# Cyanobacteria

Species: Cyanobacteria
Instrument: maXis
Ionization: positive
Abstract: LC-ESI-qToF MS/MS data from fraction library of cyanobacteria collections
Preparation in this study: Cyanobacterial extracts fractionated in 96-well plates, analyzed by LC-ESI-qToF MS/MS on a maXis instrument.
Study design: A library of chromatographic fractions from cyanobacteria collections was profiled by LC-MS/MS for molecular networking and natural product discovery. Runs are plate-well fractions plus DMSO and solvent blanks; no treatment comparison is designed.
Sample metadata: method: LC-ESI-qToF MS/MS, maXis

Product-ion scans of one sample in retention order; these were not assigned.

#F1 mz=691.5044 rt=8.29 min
strong (>30%): 128.9807 158.9973 184.0660 360.3288 448.9172 620.5193 621.5224 653.6102 666.5208 688.6436

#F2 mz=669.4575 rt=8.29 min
strong (>30%): 159.0014 226.9958 232.9605 238.9524 278.9854 352.3904 363.0085 499.0129 666.5780 667.0399

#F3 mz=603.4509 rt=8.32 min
strong (>30%): 164.9200 603.4592
medium (5-30%): 171.0637 179.1181 210.9222 242.9181 498.8976 523.3553 600.4283 601.4554

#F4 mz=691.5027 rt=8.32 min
strong (>30%): 691.5113
medium (5-30%): 142.9371 216.9182 226.9497 409.2277 430.9119 574.4816 649.4012 650.4463 688.5896

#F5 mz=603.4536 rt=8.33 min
strong (>30%): 164.9198 603.4588
medium (5-30%): 209.1317 210.9339 293.3029 331.2685 473.7826 490.5000 516.2731 601.5220

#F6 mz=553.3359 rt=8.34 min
strong (>30%): 497.2770
medium (5-30%): 441.2163 441.3178 498.2804 499.2868 535.5565 550.4711 550.6204 551.6310 553.3289

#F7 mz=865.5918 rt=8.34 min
strong (>30%): 865.6006
medium (5-30%): 148.9213 226.9508 430.9120 702.8584 728.8295 795.5519 861.5972 862.6024 863.6384

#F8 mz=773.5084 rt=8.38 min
strong (>30%): 773.5167
medium (5-30%): 158.9633 226.9511 362.9285 430.9138 498.8980 566.8912 634.4056 702.4007 771.5444

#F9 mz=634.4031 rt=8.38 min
strong (>30%): 226.9519 362.9255 430.9157 634.4105
medium (5-30%): 125.9368 158.9641 363.9250 394.2031 439.2368 498.8970

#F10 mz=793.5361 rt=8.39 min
strong (>30%): 793.5428
medium (5-30%): 153.1644 158.9655 276.1624 320.8729 497.3212 525.8620 639.4391 789.5516 791.5726

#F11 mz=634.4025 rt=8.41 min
strong (>30%): 158.9642 226.9515 362.9298 394.1987 430.9110 498.9005
medium (5-30%): 396.2158 566.8858 631.4390 632.3915

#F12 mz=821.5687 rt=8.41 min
strong (>30%): 821.5756
medium (5-30%): 226.9556 228.2034 509.2853 576.3652 818.5853
weak (<5%): 329.2478 352.8975 423.1001 818.6365

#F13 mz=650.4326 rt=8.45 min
strong (>30%): 647.4860 648.4301 650.4402
medium (5-30%): 226.9535 242.9224 396.2102 607.3057 646.4080 647.4303 648.3171

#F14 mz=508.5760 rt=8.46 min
strong (>30%): 508.5818
medium (5-30%): 172.1124 256.2703 271.8257 318.0063 362.2112 422.2826 439.1520 469.1743 505.8163

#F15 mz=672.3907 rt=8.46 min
strong (>30%): 669.4684 669.9684 670.4694
medium (5-30%): 142.9380 164.9235 232.9058 447.2761 634.4160 636.4317 640.9545

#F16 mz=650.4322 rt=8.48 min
strong (>30%): 647.4851 648.4263 650.4414
medium (5-30%): 226.9483 394.2064 396.2170 438.2203 522.5870 631.0992 647.4196

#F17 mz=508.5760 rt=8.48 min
strong (>30%): 141.1288 172.1144 268.2962 301.9995 302.7953 318.0023 320.0066 439.1497 449.7992 506.4477

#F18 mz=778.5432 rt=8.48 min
strong (>30%): 778.5502
medium (5-30%): 226.9550 235.1257 355.0686 383.1411 525.1058 678.0697 774.8901 775.5208 776.5726

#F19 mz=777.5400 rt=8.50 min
strong (>30%): 777.5498
medium (5-30%): 774.5181 774.8674
weak (<5%): 226.9531 227.9513 522.6093 549.3353 669.6229 775.5355 775.8835

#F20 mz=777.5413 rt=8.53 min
strong (>30%): 777.5510
medium (5-30%): 774.5192 775.5253
weak (<5%): 226.9572 711.0970 773.5143 774.6580 774.8787 775.6017 775.8766

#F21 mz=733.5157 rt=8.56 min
strong (>30%): 733.5249
medium (5-30%): 146.1180 158.9650 226.9517 294.9383 362.9326 430.9167 662.4405 663.5465 731.4256

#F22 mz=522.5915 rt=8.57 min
strong (>30%): 522.5970
weak (<5%): 185.1308 226.9511 298.2687 320.8646 388.8415 491.3242 520.4302 520.5814 520.6590

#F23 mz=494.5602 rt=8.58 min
strong (>30%): 494.5643
medium (5-30%): 226.9486 242.2869
weak (<5%): 158.9716 159.0368 278.1735 291.9785 298.2755 424.3727 493.0150

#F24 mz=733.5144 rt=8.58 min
strong (>30%): 733.5205
medium (5-30%): 158.9644 226.9509 362.9295 430.9118 560.2203 596.4868 702.8530 730.4236 731.5454

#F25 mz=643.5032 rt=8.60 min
strong (>30%): 643.5118
medium (5-30%): 406.2133 434.3092 439.1541 507.1242 611.4255 640.3918 640.4424 640.9448 641.4500

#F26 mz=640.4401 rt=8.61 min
strong (>30%): 215.0869 540.4851 637.4205 638.4191 640.4456
medium (5-30%): 282.3239 507.1310 569.3029 569.4594 616.7372

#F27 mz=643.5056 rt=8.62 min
strong (>30%): 643.5128
medium (5-30%): 149.1351 277.6958 300.7829 430.9175 444.3789 640.4532 640.9460 641.4340 641.4656

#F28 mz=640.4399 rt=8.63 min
strong (>30%): 637.4182 638.4202 640.4468
medium (5-30%): 226.9506 483.5566 542.4881 637.0613 638.5071 638.5528 638.5970

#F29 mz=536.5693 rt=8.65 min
strong (>30%): 536.5754
medium (5-30%): 142.9335 143.9464 262.1320 282.2762 284.2985 533.3488 534.3384 534.3926 534.5580

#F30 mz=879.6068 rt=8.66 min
strong (>30%): 226.9505 879.6137
medium (5-30%): 177.1289 362.9279 368.8752 608.8642 623.3760 749.4962 875.6521 877.5766

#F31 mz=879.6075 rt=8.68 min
strong (>30%): 879.6154
medium (5-30%): 226.9487 232.9019 294.9408 362.9557 430.9230 790.9572 811.4545 850.4885 875.0846

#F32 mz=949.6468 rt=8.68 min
strong (>30%): 949.6551
medium (5-30%): 200.9453 226.9489 430.9202 440.1561 676.8857 811.2831 946.6982 947.4331 947.6947

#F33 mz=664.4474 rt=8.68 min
strong (>30%): 226.9500 661.4930 662.4372 664.4478
medium (5-30%): 158.9668 362.9281 418.2032 438.2302 623.3893 661.4350

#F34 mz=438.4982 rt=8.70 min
strong (>30%): 438.5019
medium (5-30%): 302.9646 371.1656 420.4531
weak (<5%): 243.2781 301.1800 302.1720 331.1308 435.2810 436.4984

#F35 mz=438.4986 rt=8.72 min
strong (>30%): 190.9619 233.9347 255.9525 371.0923 373.3074 400.6760 405.1453 436.9955
medium (5-30%): 148.9905 361.1555

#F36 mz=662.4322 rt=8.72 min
strong (>30%): 226.9027 252.8296 436.1197 660.2906
medium (5-30%): 117.0760 351.1632 397.1324 438.1401 659.4150 660.4279

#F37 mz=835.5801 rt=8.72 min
strong (>30%): 226.9057 566.7718
medium (5-30%): 158.9289 294.8799 362.8455 430.8265 498.7988 634.7369 702.7151 703.7289

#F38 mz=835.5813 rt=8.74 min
strong (>30%): 226.8589 430.7349 566.6568
medium (5-30%): 227.8590 294.8199 362.7786 498.6952 634.6128 702.5793 703.5889

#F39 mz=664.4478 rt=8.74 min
strong (>30%): 662.1687
medium (5-30%): 158.8956 226.8572 396.0586 430.7371 436.0299 438.0426 661.1635 661.2336 662.2479

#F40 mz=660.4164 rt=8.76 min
strong (>30%): 145.9330 334.1415 394.0338 430.7347 436.0334 437.0455 438.0427 644.1731 645.2339 658.2321

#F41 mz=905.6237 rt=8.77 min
strong (>30%): 158.9289 226.9059 498.7906 566.7734 634.7513 636.2989 637.2729 770.6956
medium (5-30%): 362.8460 499.8135

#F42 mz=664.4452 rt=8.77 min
strong (>30%): 226.9037 662.3051
medium (5-30%): 158.9313 362.8464 394.1239 396.1342 430.8205 435.2720 598.3459 661.3058

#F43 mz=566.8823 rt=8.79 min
strong (>30%): 158.9325 226.9060 362.8539 430.8268
medium (5-30%): 294.8768 363.8577 431.8278 498.7998 564.4000 565.2513

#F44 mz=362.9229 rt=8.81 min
strong (>30%): 158.9334 226.9052
medium (5-30%): 90.9559 109.0046 156.9590 263.0657 361.0713 361.1601
weak (<5%): 92.9627 343.0346

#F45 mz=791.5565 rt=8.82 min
strong (>30%): 147.0928 175.9167 226.9061 438.4120 495.1803 723.3517 726.3579 787.4445 789.3373 789.3994

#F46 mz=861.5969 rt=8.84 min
strong (>30%): 861.6057
medium (5-30%): 320.8570 723.5042 724.4947
weak (<5%): 226.9514 362.9330 592.8044 662.4431 859.5358 859.6643

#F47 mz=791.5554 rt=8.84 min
strong (>30%): 723.5007 791.5662
medium (5-30%): 97.0275 226.9507 393.0986 563.3293 650.4287 724.5233 787.6412 788.6561

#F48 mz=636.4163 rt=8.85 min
strong (>30%): 158.9625 226.9496 362.9266 379.1883 430.9092 636.4213
medium (5-30%): 396.2146 569.4499 633.4006 634.4188

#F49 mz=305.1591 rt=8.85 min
strong (>30%): 305.1613
medium (5-30%): 158.9643 205.0567 213.8635 245.1130 247.1392 250.0351 259.1284 303.1069 303.1555

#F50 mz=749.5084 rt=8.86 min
strong (>30%): 749.5153
medium (5-30%): 467.2586 495.2951 746.5698 746.8378 747.5408 747.8476
weak (<5%): 226.9502 496.2969 745.5637

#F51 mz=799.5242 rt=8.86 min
strong (>30%): 799.5314
medium (5-30%): 158.9641 226.9521 497.3066 498.3164 498.9052 543.2883 544.2999 662.4388 664.4534

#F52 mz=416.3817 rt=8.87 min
strong (>30%): 416.3852
medium (5-30%): 142.9882
weak (<5%): 173.0711 183.0143 247.1109 282.3145 310.0826 316.2205 355.1732 414.3362

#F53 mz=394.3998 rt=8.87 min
strong (>30%): 394.4035
medium (5-30%): 90.9794 97.1019 120.8901 131.1545 156.1442 158.9590 198.1849 325.9981
weak (<5%): 128.1440

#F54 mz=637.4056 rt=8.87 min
strong (>30%): 226.9515 362.9250 430.9132 634.4135 637.4141
medium (5-30%): 158.9635 303.1952 379.1885 510.5681 622.4476

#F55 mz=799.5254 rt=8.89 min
strong (>30%): 799.5320
medium (5-30%): 226.9530 313.2731 497.3065 498.3126 543.2950
weak (<5%): 243.0832 430.9149 544.2961 664.4478

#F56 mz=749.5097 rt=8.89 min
strong (>30%): 747.5371 749.5170
medium (5-30%): 469.2753 470.2813 495.2884 521.3066 522.3077 746.8450
weak (<5%): 226.9519 471.2747

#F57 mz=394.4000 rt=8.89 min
strong (>30%): 394.4039
medium (5-30%): 226.9501
weak (<5%): 49.9142 158.9659 184.1677 198.1931 267.2960 334.7800 368.8233 392.7075

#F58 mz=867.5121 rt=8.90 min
strong (>30%): 799.5302 800.5367
medium (5-30%): 226.9490 313.2739 497.3098 566.8873 662.4450 664.4487 801.5408 865.6229

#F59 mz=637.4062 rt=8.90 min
strong (>30%): 158.9639 226.9508 362.9244 379.1869 430.9132 637.4110
medium (5-30%): 395.1825 498.9226 540.4737 635.3858

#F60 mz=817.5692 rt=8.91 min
strong (>30%): 749.5157 817.5803
medium (5-30%): 226.9493 469.2708 495.2911 684.4316 750.5193 751.5253 771.4986 815.5618

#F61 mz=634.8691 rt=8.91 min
strong (>30%): 158.9657 226.9499 362.9234 379.1855 430.9146
medium (5-30%): 303.1936 363.9357 473.3237 632.5922 633.0748

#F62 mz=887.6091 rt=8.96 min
strong (>30%): 749.5185 750.5208 887.6202
medium (5-30%): 495.2909 496.2939 543.3562 664.4464 751.5229 752.5128 885.6122

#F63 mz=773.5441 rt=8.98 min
strong (>30%): 158.9650 226.9521 362.9245 430.9131 498.9110 566.8848 637.4100 702.8608 770.7085 771.4908

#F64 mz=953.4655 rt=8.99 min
strong (>30%): 749.5172
medium (5-30%): 226.9565 495.2864 496.2892 535.2919 750.5211 771.5155 907.4773 909.4983 951.6892

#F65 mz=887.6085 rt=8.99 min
strong (>30%): 749.5147 750.5191
medium (5-30%): 142.9386 430.9104 495.2943 496.2929 751.5210 752.5314 884.9693 885.4793

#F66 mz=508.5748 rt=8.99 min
strong (>30%): 508.5800
medium (5-30%): 226.2405 243.9373 270.3214 283.3193 316.2284 353.3614 437.2401 474.2910 506.5694

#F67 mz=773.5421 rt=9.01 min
strong (>30%): 226.9517 773.5534
medium (5-30%): 158.9645 362.9235 430.9119 498.9072 566.8865 636.4306 637.4200 638.4009

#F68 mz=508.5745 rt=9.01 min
strong (>30%): 226.9526 270.3156 301.1875 306.9373 371.1601 408.7859 439.1544 490.4613 506.3119 506.8225

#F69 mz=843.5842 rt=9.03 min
strong (>30%): 843.5949
medium (5-30%): 226.9541 343.3141 497.3642 593.3794 643.4113 774.3716 775.5273 776.5358 841.6743

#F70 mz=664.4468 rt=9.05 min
strong (>30%): 664.4520
medium (5-30%): 226.9508 362.9305 438.2268 439.2306 661.4328 662.4330
weak (<5%): 396.2161 566.8873 660.4312

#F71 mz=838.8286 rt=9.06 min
strong (>30%): 226.9503
medium (5-30%): 294.9393 362.9255 430.9112 566.8861 634.8775 638.4035 702.8569 773.3870 775.5268

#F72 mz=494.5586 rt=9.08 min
strong (>30%): 494.5648
medium (5-30%): 158.9623 226.9500 240.2740 242.2811 254.1365 270.3125 417.4048 453.3643 460.3186

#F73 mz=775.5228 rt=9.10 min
strong (>30%): 775.5339
medium (5-30%): 430.9071 497.3082 498.3151 519.2937 520.2960 637.4068 772.8698 773.3793 773.5578

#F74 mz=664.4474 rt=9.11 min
strong (>30%): 664.4546
medium (5-30%): 121.1007 226.9485 362.9436 396.2167 420.2235 438.2327 594.5050 662.4355 662.5681

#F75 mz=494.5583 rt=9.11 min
strong (>30%): 226.9521 494.5640
medium (5-30%): 158.9659 163.1443 258.2810 362.9297 463.2958 491.4383 492.4441 493.0216

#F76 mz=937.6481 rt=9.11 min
strong (>30%): 937.6614
medium (5-30%): 226.9514 362.9297 430.9143 513.2951 634.8763 664.4648 799.5291 933.6934 934.5996

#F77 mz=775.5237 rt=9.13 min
strong (>30%): 313.2690 497.3109 498.3147 519.2952 773.5530
medium (5-30%): 226.9505 242.9282 475.3251 499.3138 520.2982

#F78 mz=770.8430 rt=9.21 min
strong (>30%): 226.9507 637.4086
medium (5-30%): 158.9618 362.9232 430.9193 497.3097 498.8965 519.2894 566.8809 702.8624

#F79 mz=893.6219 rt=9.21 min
strong (>30%): 893.6277
medium (5-30%): 145.0973 226.9474 327.8910 598.3799 659.5278 758.4037 825.5410 825.6995 890.6423

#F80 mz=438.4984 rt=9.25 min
strong (>30%): 438.5013
medium (5-30%): 226.9466 371.1641 389.1656 399.2697 436.1205
weak (<5%): 141.1761 269.2422 399.2061 436.7191

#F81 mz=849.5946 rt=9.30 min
strong (>30%): 849.6034
medium (5-30%): 158.9617 226.9532 355.1358 456.8448 464.8333 578.9563 635.3853 846.6083 847.5765

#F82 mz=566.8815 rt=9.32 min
strong (>30%): 158.9649 226.9507 362.9257 430.9112
medium (5-30%): 294.9344 363.9297 431.9135 548.5162 563.8577 564.5052

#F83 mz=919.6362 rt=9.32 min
strong (>30%): 226.9516 919.6439
medium (5-30%): 243.9411 460.8257 565.2478 567.2603 634.8481 648.4125 702.8425 917.6665

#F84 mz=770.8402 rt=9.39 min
strong (>30%): 158.9650 226.9512 566.8881
medium (5-30%): 362.9233 430.9134 498.9077 519.2814 634.8709 638.4156 702.8636

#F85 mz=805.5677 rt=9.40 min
strong (>30%): 805.5764
medium (5-30%): 226.9533 265.1117 333.0138 430.9125 734.4455 734.8015 789.6564 802.5424 803.5481

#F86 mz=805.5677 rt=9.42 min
strong (>30%): 158.9637 226.9512 255.2260 430.9154 463.1883 523.3250 801.5419 802.5455
medium (5-30%): 519.9526 665.5217

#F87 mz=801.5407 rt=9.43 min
strong (>30%): 158.9633 226.9517 294.9384 430.9111 566.9241 664.4554 665.4516 799.6788 801.5507
medium (5-30%): 662.4451

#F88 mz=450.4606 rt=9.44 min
strong (>30%): 226.9502 433.4408 450.4639
medium (5-30%): 169.2002 243.9523 254.2507 353.3120 366.3765 368.8232 381.0831

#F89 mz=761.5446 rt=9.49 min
strong (>30%): 226.9492 240.2660 348.3233 390.2574 430.9102 620.4597 636.4131 689.4172 694.8410 710.7836

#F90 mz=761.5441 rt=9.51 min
strong (>30%): 226.9503 761.5540
medium (5-30%): 216.9212 226.9801 323.2528 465.1009 490.4460 588.4827 622.4141 759.6284

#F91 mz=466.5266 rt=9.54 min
strong (>30%): 450.4673 451.4676
medium (5-30%): 240.2384 242.2827 359.1310 382.9904 433.4435 463.2961 464.3034 464.7794

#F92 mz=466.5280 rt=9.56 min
strong (>30%): 450.4674 466.5327
medium (5-30%): 158.9631 212.2114 294.2419 338.1761 433.4394 451.4718 463.7866 464.5187

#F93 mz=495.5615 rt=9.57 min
strong (>30%): 226.9524
medium (5-30%): 113.1419 158.9640 268.3033 294.9395 362.9295 489.8188 492.4572 493.3087 493.4633

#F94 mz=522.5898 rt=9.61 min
strong (>30%): 158.9651 254.3119 316.1761 320.8664 398.0121 485.7894 487.3346 519.8542 520.5451 520.5858

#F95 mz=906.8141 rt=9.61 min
strong (>30%): 226.9508
medium (5-30%): 158.9641 294.9332 362.9267 430.9125 498.9051 566.8792 634.8838 702.8680 770.8537

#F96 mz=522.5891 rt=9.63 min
strong (>30%): 522.5952
medium (5-30%): 268.3091 270.3089 520.5906
weak (<5%): 184.8910 221.9740 448.1712 519.3345 520.5559 520.5739

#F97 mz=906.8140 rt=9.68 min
strong (>30%): 226.9532 362.9255 430.9139 770.8494
medium (5-30%): 294.9363 498.8998 570.2996 634.8687 637.3963 702.8774

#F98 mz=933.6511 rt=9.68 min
strong (>30%): 933.6611
medium (5-30%): 158.9659 226.9512 362.9289 420.8871 522.5969 634.8713 664.4529 802.5467 929.7198

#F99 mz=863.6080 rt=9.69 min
strong (>30%): 863.6165
medium (5-30%): 158.9657 226.9518 362.9268 430.9131 579.4509 662.4404 663.4294 861.5687 861.6153

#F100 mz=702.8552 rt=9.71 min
strong (>30%): 158.9634 226.9522 362.9249 430.9153
medium (5-30%): 294.9416 431.9143 498.9022 566.8853 634.8854 637.4045
